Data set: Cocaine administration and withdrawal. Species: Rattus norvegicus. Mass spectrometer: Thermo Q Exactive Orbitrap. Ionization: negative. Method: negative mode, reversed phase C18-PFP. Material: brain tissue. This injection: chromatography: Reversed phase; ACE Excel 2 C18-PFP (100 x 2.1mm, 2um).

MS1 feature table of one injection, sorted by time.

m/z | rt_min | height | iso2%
843.5 | 0.66 | 2.0e4 | -
883.0 | 0.66 | 2.0e4 | -
682.3 | 0.66 | 2.0e4 | -
587.7 | 0.66 | 1.9e4 | -
622.1 | 0.66 | 1.9e4 | -
438.0 | 0.66 | 1.9e4 | -
549.0 | 0.66 | 1.9e4 | -
913.8 | 0.66 | 1.9e4 | -
461.0 | 0.66 | 1.8e4 | -
751.9 | 0.66 | 1.8e4 | -
769.1 | 0.66 | 1.7e4 | -
446.0 | 0.66 | 1.7e4 | -
955.4 | 0.66 | 1.7e4 | -
423.0 | 0.66 | 1.7e4 | -
776.9 | 0.66 | 1.7e4 | -
630.9 | 0.66 | 1.7e4 | -
677.9 | 0.66 | 1.6e4 | -
348.0 | 0.66 | 1.6e4 | -
822.7 | 0.66 | 1.6e4 | -
533.9 | 0.66 | 1.6e4 | -
602.8 | 0.66 | 1.5e4 | -
385.9 | 0.66 | 1.4e4 | -
778.7 | 0.66 | 1.3e4 | -
699.8 | 0.66 | 1.1e4 | -
442.0 | 0.67 | 3.5e4 | -
270.0 | 0.67 | 3.5e4 | -
130.1 | 0.67 | 3.2e4 | -
157.0 | 0.67 | 3.1e4 | -
848.0 | 0.67 | 3.1e4 | -
269.1 | 0.67 | 3.0e4 | -
442.8 | 0.67 | 2.9e4 | -
502.0 | 0.67 | 2.9e4 | -
387.0 | 0.67 | 2.9e4 | -
876.9 | 0.67 | 2.9e4 | -
462.6 | 0.67 | 2.7e4 | -
646.1 | 0.67 | 2.7e4 | -
791.1 | 0.67 | 2.6e4 | -
363.9 | 0.67 | 2.6e4 | -
624.0 | 0.67 | 2.5e4 | -
952.4 | 0.67 | 2.4e4 | -
343.1 | 0.67 | 2.4e4 | -
539.9 | 0.67 | 2.3e4 | -
599.7 | 0.67 | 2.3e4 | -
219.0 | 0.67 | 2.2e4 | -
517.1 | 0.67 | 2.1e4 | -
558.8 | 0.67 | 2.0e4 | -
762.9 | 0.67 | 2.0e4 | -
834.8 | 0.67 | 2.0e4 | -
889.9 | 0.67 | 1.9e4 | -
727.7 | 0.67 | 1.8e4 | -
619.9 | 0.67 | 1.8e4 | -
417.9 | 0.67 | 1.8e4 | -
410.0 | 0.67 | 1.8e4 | -
987.5 | 0.67 | 1.8e4 | -
986.0 | 0.67 | 1.7e4 | -
757.0 | 0.67 | 1.6e4 | -
819.0 | 0.67 | 1.6e4 | -
867.8 | 0.67 | 1.6e4 | -
601.7 | 0.67 | 1.5e4 | -
789.1 | 0.67 | 1.5e4 | -
576.6 | 0.67 | 1.5e4 | -
722.1 | 0.67 | 1.4e4 | -
265.0 | 0.67 | 1.4e4 | -
493.8 | 0.67 | 1.4e4 | -
445.0 | 0.67 | 1.3e4 | -
954.9 | 0.67 | 1.3e4 | -
212.0 | 0.67 | 1.3e4 | -
504.2 | 0.67 | 3.5e4 | -
331.1 | 0.67 | 3.4e4 | -
222.1 | 0.67 | 3.4e4 | -
201.0 | 0.67 | 3.3e4 | -
116.1 | 0.67 | 2.9e4 | -
225.0 | 0.67 | 2.6e4 | -
572.9 | 0.67 | 2.5e4 | -
720.1 | 0.67 | 2.3e4 | -
706.0 | 0.67 | 2.1e4 | -
380.1 | 0.67 | 2.0e4 | -
597.0 | 0.67 | 1.8e4 | -
932.7 | 0.67 | 1.8e4 | -
476.8 | 0.67 | 1.6e4 | -
446.8 | 0.67 | 1.5e4 | -
960.6 | 0.67 | 1.4e4 | -
725.9 | 0.67 | 1.4e4 | -
231.1 | 0.67 | 1.3e4 | -
750.0 | 0.67 | 1.3e4 | -
141.0 | 0.67 | 1.2e4 | -
321.1 | 0.68 | 3.5e4 | -
216.2 | 0.68 | 2.7e4 | -
274.1 | 0.68 | 2.5e4 | -
355.0 | 0.68 | 2.4e4 | -
103.0 | 0.68 | 2.2e4 | -
159.0 | 0.68 | 2.1e4 | -
153.0 | 0.68 | 2.1e4 | -
614.9 | 0.68 | 1.9e4 | -
771.0 | 0.68 | 1.7e4 | -
225.9 | 0.68 | 1.4e4 | -
133.1 | 0.68 | 9.0e3 | -
375.1 | 0.69 | 3.4e4 | -
590.9 | 0.69 | 3.4e4 | -
432.8 | 0.69 | 2.8e4 | -
